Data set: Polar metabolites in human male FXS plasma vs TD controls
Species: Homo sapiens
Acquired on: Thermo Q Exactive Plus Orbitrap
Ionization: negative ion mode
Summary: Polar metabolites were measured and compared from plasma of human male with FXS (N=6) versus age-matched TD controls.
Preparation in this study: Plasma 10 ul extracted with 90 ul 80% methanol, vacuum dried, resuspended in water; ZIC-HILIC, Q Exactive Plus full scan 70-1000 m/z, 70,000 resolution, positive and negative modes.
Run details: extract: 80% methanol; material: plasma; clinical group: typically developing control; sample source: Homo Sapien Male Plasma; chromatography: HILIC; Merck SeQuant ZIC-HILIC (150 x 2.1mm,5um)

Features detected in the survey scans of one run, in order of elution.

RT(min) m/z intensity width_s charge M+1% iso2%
1.24 112.984 6.4e5 26 - - -
1.24 94.040 1.0e5 17 - - -
1.24 100.998 9.4e4 19 - - -
1.24 117.045 9.4e4 10 - - -
1.24 96.044 8.7e4 84 - - -
1.24 165.041 8.4e4 52 - - -
1.24 218.068 8.2e4 36 - - -
1.24 149.054 8.1e4 29 - - -
1.24 187.073 7.9e4 12 - - -
1.24 119.043 7.3e4 22 - - -
1.24 146.046 7.2e4 22 - - -
1.24 139.014 7.1e4 10 - - -
1.24 174.041 7.0e4 7 - - -
1.24 151.070 7.0e4 17 - - -
1.26 76.003 2.2e5 17 - - -
1.34 164.034 8.1e4 68 - - -
1.34 152.038 7.5e4 25 - - -
1.36 136.014 1.1e5 26 - - -
1.36 115.014 9.4e4 19 - - -
1.36 123.066 8.3e4 7 - - -
1.36 192.077 8.1e4 26 - - -
1.36 155.045 7.9e4 23 - - -
1.36 135.038 6.5e4 9 - - -
1.38 137.071 7.6e4 46 - - -
1.38 141.029 6.5e4 17 - - -
1.46 123.901 8.6e4 81 - - -
1.46 103.998 6.8e4 33 - - -
1.53 137.023 9.6e4 103 - - -
1.53 157.086 7.9e4 42 - - -
1.53 158.054 6.9e4 6 - - -
1.53 94.037 6.6e4 12 - - -
1.55 148.039 6.7e4 12 - - -
1.55 170.081 6.6e4 27 - - -
1.60 131.035 7.3e5 7 - - -
1.60 76.003 2.4e5 6 - - -
1.60 100.998 8.8e4 7 - - -
1.60 123.030 7.6e4 16 - - -
1.60 155.045 7.2e4 10 - - -
1.60 80.010 6.9e4 13 - - -
1.72 94.003 1.8e5 14 - - -
1.72 147.030 1.5e5 6 - - -
1.72 172.070 1.4e5 6 - - -
1.72 188.093 1.3e5 7 - - -
1.72 117.045 9.5e4 7 - - -
1.72 135.038 7.5e4 12 - - -
1.72 144.019 7.3e4 12 - - -
1.72 215.068 7.3e4 7 - - -
1.72 123.066 6.6e4 6 - - -
1.74 169.051 1.9e5 7 - - -
1.74 155.035 1.7e5 6 - - -
1.74 151.061 1.6e5 7 - - -
1.74 142.040 1.5e5 7 - - -
1.74 172.051 1.4e5 6 - - -
1.74 182.046 1.3e5 6 - - -
1.74 115.029 1.2e5 6 - - -
1.74 140.045 1.1e5 40 - - -
1.74 115.014 1.1e5 6 - - -
1.74 218.068 1.1e5 7 - - -
1.74 197.083 1.1e5 6 - - -
1.74 121.059 1.0e5 6 - - -
1.74 212.057 1.0e5 6 - - -
1.74 104.024 1.0e5 46 - - -
1.74 149.054 9.9e4 7 - - -
1.74 218.104 9.2e4 14 - - -
1.74 187.073 9.1e4 17 - - -
1.74 189.041 8.2e4 7 - - -
1.74 149.071 7.3e4 19 - - -
1.75 509.331 1.9e5 6 1 28 -
1.75 499.150 1.7e5 7 - - -
1.75 513.165 1.1e5 7 - - -
1.75 495.316 1.1e5 9 - - -
1.77 280.242 1.6e5 4 - - -
1.79 534.303 2.5e5 6 1 29 -
1.79 332.174 2.3e5 7 2 44 -
1.79 433.140 8.0e4 6 - - -
1.79 381.232 7.0e4 7 - - -
1.80 559.474 7.1e5 10 1 36 -
1.80 279.735 3.5e5 7 - - -
1.80 381.374 2.2e5 10 - - -
1.80 294.619 1.5e5 9 - - -
1.80 661.440 1.5e5 9 - - -
1.80 264.711 1.4e5 5 - - -
1.80 433.215 1.1e5 7 - - -
1.80 321.211 1.0e5 9 - - -
1.80 379.358 9.3e4 3 - - -
1.80 418.214 7.0e4 6 - - -
1.82 885.551 8.0e5 9 1 45 -
1.82 309.174 2.5e5 9 - - -
1.82 395.389 2.0e5 7 - - -
1.82 280.743 1.6e5 3 - - -
1.82 421.227 1.6e5 9 - - -
1.82 265.719 1.6e5 4 - - -
1.82 484.306 1.5e5 6 - - -
1.82 294.722 1.5e5 10 - - -
1.82 277.719 1.5e5 7 - - -
1.82 367.358 1.4e5 9 - - -
1.82 810.530 1.4e5 7 - - -
1.82 284.236 1.3e5 3 - - -
1.82 396.393 8.8e4 3 - - -
1.82 274.223 6.4e5 10 - - -
1.82 289.247 5.0e5 10 2 48 -
1.82 555.442 3.7e5 14 1 32 -
1.82 561.489 2.8e5 14 1 42 -
1.82 279.164 1.7e5 8 - - -
1.82 584.300 1.7e5 9 1 29 -
1.82 252.210 1.6e5 6 - - -
1.82 555.463 1.5e5 13 1 46 -
1.82 498.931 1.3e5 6 - - -
1.82 266.225 1.3e5 4 - - -
1.82 489.278 1.2e5 7 - - -
1.82 479.284 1.2e5 7 - - -
1.82 581.514 1.2e5 6 - - -
1.82 307.195 1.2e5 9 - - -
1.82 393.374 1.2e5 4 - - -
1.82 605.406 1.1e5 4 - - -
1.82 381.247 7.5e4 6 - - -
1.84 131.035 7.5e5 10 - - -
1.84 293.180 7.1e5 8 1 19 -
1.84 273.215 6.4e5 9 2 41 -
1.84 260.708 5.5e5 9 - - -
1.84 264.210 3.2e5 7 - - -
1.84 249.186 3.1e5 10 - - -
1.84 251.703 2.6e5 7 - - -
1.84 275.231 2.4e5 10 - - -
1.84 439.380 2.4e5 14 - - -
1.84 323.169 2.2e5 7 - - -
1.84 417.211 2.1e5 7 - - -
1.84 353.216 1.8e5 9 - - -
1.84 353.200 1.7e5 9 - - -
1.84 353.342 1.6e5 7 - - -
1.84 365.342 1.5e5 6 - - -
1.84 281.714 1.4e5 6 - - -
1.84 272.709 1.4e5 5 - - -
1.84 337.184 1.4e5 4 - - -
1.84 257.201 1.1e5 7 - - -
1.84 501.396 6.9e5 10 1 39 -
1.84 315.254 4.1e5 17 - - -
1.84 505.427 2.8e5 9 - - -
1.84 531.442 2.3e5 10 1 37 -
1.84 266.189 2.2e5 12 - - -
1.84 238.194 2.2e5 10 - - -
1.84 275.732 1.9e5 6 - - -
1.84 429.374 1.9e5 13 - - -
1.84 590.452 1.6e5 14 - - -
1.84 409.369 1.4e5 11 - - -
1.84 391.358 7.7e4 7 - - -
1.86 255.197 7.3e5 10 2 48 -
1.86 309.280 5.8e5 10 - - -
1.86 503.412 5.2e5 10 1 38 -
1.86 293.212 4.5e5 9 - - -
1.86 329.249 4.5e5 10 - - -
1.86 261.215 4.3e5 7 - - -
1.86 313.239 3.6e5 14 - - -
1.86 274.724 3.5e5 10 - - -
1.86 156.056 2.3e5 6 - - -
1.86 571.437 2.0e5 14 - - -
1.86 427.216 1.9e5 9 - - -
1.86 338.234 1.5e5 8 - - -
1.86 463.379 1.4e5 4 - - -
1.86 239.060 1.4e5 18 - - -
1.86 473.349 1.2e5 9 - - -
1.87 251.202 8.0e5 9 - - -
1.87 549.453 7.0e5 10 1 39 -
1.87 236.178 6.7e5 10 2 36 -
1.87 247.701 5.7e5 9 2 24 -
1.87 441.395 5.3e5 10 1 45 -
1.87 579.500 5.2e5 13 1 50 -
1.87 411.385 4.3e5 10 1 38 -
1.87 237.186 4.3e5 11 2 50 -
1.87 395.190 4.3e5 10 - - -
1.87 545.422 4.0e5 12 1 32 -
1.87 294.220 3.8e5 11 - - -
1.87 311.295 3.8e5 10 - - -
1.87 551.469 3.6e5 13 1 33 -
1.87 272.207 3.1e5 10 - - -
1.87 295.264 2.9e5 11 - - -
1.87 397.369 2.9e5 13 - - -
1.87 285.215 2.4e5 9 2 49 -
1.87 371.180 2.3e5 6 - - -
1.87 530.430 2.1e5 7 - - -
1.87 306.250 2.0e5 6 - - -
1.87 328.183 1.9e5 7 - - -
1.87 226.175 1.9e5 10 - - -
1.87 423.385 1.8e5 10 - - -
1.87 298.748 1.7e5 11 - - -
1.87 309.153 1.6e5 9 - - -
1.87 277.211 1.5e5 9 - - -
1.87 437.055 1.1e5 7 - - -
1.87 275.201 1.1e5 8 - - -
1.89 846.588 7.4e5 20 - - -
1.89 565.448 6.8e5 10 1 38 -
1.89 282.220 5.7e5 11 2 47 -
1.89 845.575 5.4e5 16 - - -
1.89 223.672 5.4e5 7 - - -
1.89 475.380 5.3e5 11 - - -
1.89 870.588 5.0e5 16 1 61 -
1.89 221.154 4.8e5 12 2 35 -
1.89 305.249 4.6e5 7 - - -
1.89 248.902 4.3e5 6 - - -
1.89 515.374 4.2e5 10 - - -
